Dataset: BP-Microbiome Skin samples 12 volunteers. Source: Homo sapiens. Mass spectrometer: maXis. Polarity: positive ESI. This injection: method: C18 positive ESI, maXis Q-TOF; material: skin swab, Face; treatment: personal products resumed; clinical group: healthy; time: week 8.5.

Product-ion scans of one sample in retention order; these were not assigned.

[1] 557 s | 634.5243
| m/z | rel. int. |
|---|---|
| 215.1279 | 100 |
| 347.2073 | 71 |
| 634.5215 | 46 |
| 216.1275 | 23 |
| 115.1108 | 21 |
| 173.1528 | 20 |
| 350.2640 | 15 |
| 199.1319 | 15 |
| 269.7289 | 15 |
| 513.8064 | 15 |
| 617.4919 | 14 |
| 631.4478 | 12 |
| 447.4088 | 12 |
| 125.0930 | 11 |
| 190.9044 | 11 |
| 336.8813 | 11 |
| 618.5027 | 11 |
| 629.4593 | 11 |

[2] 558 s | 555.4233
| m/z | rel. int. |
|---|---|
| 555.4237 | 100 |
| 216.9239 | 7 |
| 536.5018 | 7 |
| 535.4488 | 6 |
| 342.7695 | 5 |
| 537.5126 | 5 |
| 97.1033 | 5 |
| 427.0109 | 4 |
| 268.2736 | 4 |
| 510.4103 | 4 |
| 88.0514 | 4 |
| 495.5021 | 4 |
| 502.4294 | 4 |
| 87.0432 | 4 |
| 205.1186 | 4 |
| 207.1365 | 4 |
| 238.2583 | 4 |
| 264.2603 | 4 |

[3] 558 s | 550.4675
| m/z | rel. int. |
|---|---|
| 550.4649 | 100 |
| 142.9368 | 70 |
| 89.0608 | 68 |
| 87.0419 | 58 |
| 533.4460 | 48 |
| 174.1261 | 40 |
| 511.2862 | 40 |
| 344.3588 | 39 |
| 135.1221 | 37 |
| 410.7532 | 37 |
| 173.1124 | 34 |
| 127.1484 | 34 |
| 159.1157 | 32 |
| 467.3106 | 31 |
| 529.6583 | 31 |
| 99.1161 | 30 |
| 196.1312 | 30 |
| 516.5141 | 29 |

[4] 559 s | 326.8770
| m/z | rel. int. |
|---|---|
| 90.9769 | 100 |
| 240.8952 | 61 |
| 158.9586 | 53 |
| 233.9026 | 52 |
| 191.0364 | 44 |
| 279.9120 | 43 |
| 184.9745 | 39 |
| 325.2781 | 38 |
| 183.0867 | 37 |
| 246.9026 | 37 |
| 261.8570 | 35 |
| 261.8936 | 35 |
| 159.0054 | 32 |
| 252.9113 | 30 |
| 302.9197 | 30 |
| 325.1956 | 24 |
| 264.8993 | 20 |
| 284.9098 | 20 |

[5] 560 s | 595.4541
| m/z | rel. int. |
|---|---|
| 595.4557 | 100 |
| 528.0815 | 7 |
| 380.8435 | 7 |
| 579.4772 | 6 |
| 119.0830 | 6 |
| 195.9671 | 6 |
| 258.9060 | 6 |
| 530.7391 | 6 |
| 348.7631 | 5 |
| 593.4321 | 5 |
| 161.1358 | 5 |
| 190.9020 | 5 |
| 239.1430 | 5 |
| 275.8693 | 5 |
| 593.9407 | 5 |
| 123.0794 | 5 |
| 175.0982 | 5 |
| 179.1780 | 5 |

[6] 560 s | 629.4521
| m/z | rel. int. |
|---|---|
| 115.1109 | 100 |
| 173.1541 | 73 |
| 101.0959 | 55 |
| 185.1324 | 48 |
| 269.7239 | 43 |
| 175.1349 | 40 |
| 272.1946 | 36 |
| 627.4742 | 36 |
| 117.0912 | 34 |
| 562.4376 | 33 |
| 81.0303 | 27 |
| 204.1690 | 27 |
| 354.8034 | 27 |
| 272.2394 | 26 |
| 139.0745 | 24 |
| 243.1725 | 23 |
| 241.2196 | 23 |
| 294.9358 | 23 |

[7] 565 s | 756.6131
| m/z | rel. int. |
|---|---|
| 756.6119 | 100 |
| 753.5237 | 41 |
| 753.5953 | 36 |
| 590.4713 | 33 |
| 300.2923 | 29 |
| 155.0718 | 28 |
| 373.9264 | 28 |
| 754.9783 | 28 |
| 130.0565 | 27 |
| 137.0585 | 27 |
| 155.1857 | 26 |
| 133.0873 | 25 |
| 181.0534 | 25 |
| 754.0147 | 24 |
| 129.0541 | 24 |
| 177.1082 | 24 |
| 739.6191 | 23 |
| 755.0958 | 23 |

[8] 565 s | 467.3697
| m/z | rel. int. |
|---|---|
| 467.3692 | 100 |
| 89.0616 | 17 |
| 427.2083 | 15 |
| 332.1333 | 14 |
| 272.2720 | 14 |
| 353.8041 | 13 |
| 332.8148 | 13 |
| 231.1955 | 13 |
| 352.7989 | 12 |
| 436.7567 | 12 |
| 284.8148 | 12 |
| 464.4274 | 12 |
| 296.8712 | 11 |
| 350.9046 | 11 |
| 382.7661 | 11 |
| 284.8394 | 11 |
| 300.8302 | 11 |
| 184.8911 | 10 |

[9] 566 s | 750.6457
| m/z | rel. int. |
|---|---|
| 283.2615 | 100 |
| 750.6418 | 97 |
| 255.2299 | 93 |
| 269.2500 | 92 |
| 327.2064 | 30 |
| 227.2041 | 26 |
| 256.8946 | 26 |
| 98.1073 | 25 |
| 707.6865 | 24 |
| 348.8000 | 22 |
| 463.2885 | 22 |
| 653.9688 | 21 |
| 115.0757 | 21 |
| 226.9532 | 21 |
| 687.9677 | 21 |
| 714.0043 | 21 |
| 145.1049 | 21 |
| 748.0270 | 21 |

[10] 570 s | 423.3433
| m/z | rel. int. |
|---|---|
| 423.3412 | 100 |
| 113.1325 | 54 |
| 216.9195 | 49 |
| 242.8395 | 46 |
| 109.0946 | 45 |
| 195.1299 | 41 |
| 206.8987 | 41 |
| 257.1076 | 40 |
| 129.9861 | 39 |
| 200.8641 | 38 |
| 286.8487 | 37 |
| 256.2986 | 31 |
| 342.2845 | 31 |
| 223.1266 | 31 |
| 421.2294 | 30 |
| 256.8908 | 27 |
| 337.0963 | 27 |
| 311.0871 | 26 |

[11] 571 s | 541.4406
| m/z | rel. int. |
|---|---|
| 541.4440 | 100 |
| 90.9777 | 11 |
| 325.9951 | 11 |
| 313.2789 | 10 |
| 196.8666 | 10 |
| 239.9547 | 9 |
| 539.4498 | 9 |
| 107.9762 | 9 |
| 200.9515 | 9 |
| 226.9497 | 9 |
| 279.2269 | 9 |
| 505.4633 | 9 |
| 193.0251 | 8 |
| 374.8800 | 8 |
| 381.8480 | 8 |
| 481.0015 | 8 |
| 264.2651 | 8 |
| 296.2955 | 8 |

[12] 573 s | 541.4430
| m/z | rel. int. |
|---|---|
| 538.4477 | 100 |
| 521.4636 | 81 |
| 216.8992 | 79 |
| 125.0610 | 78 |
| 502.8211 | 77 |
| 306.8892 | 70 |
| 200.9545 | 68 |
| 208.8881 | 68 |
| 366.7684 | 66 |
| 99.0784 | 64 |
| 143.1168 | 64 |
| 89.0615 | 63 |
| 211.2045 | 63 |
| 223.2069 | 57 |
| 541.4474 | 57 |
| 382.7500 | 55 |
| 538.6215 | 53 |
| 352.8134 | 52 |
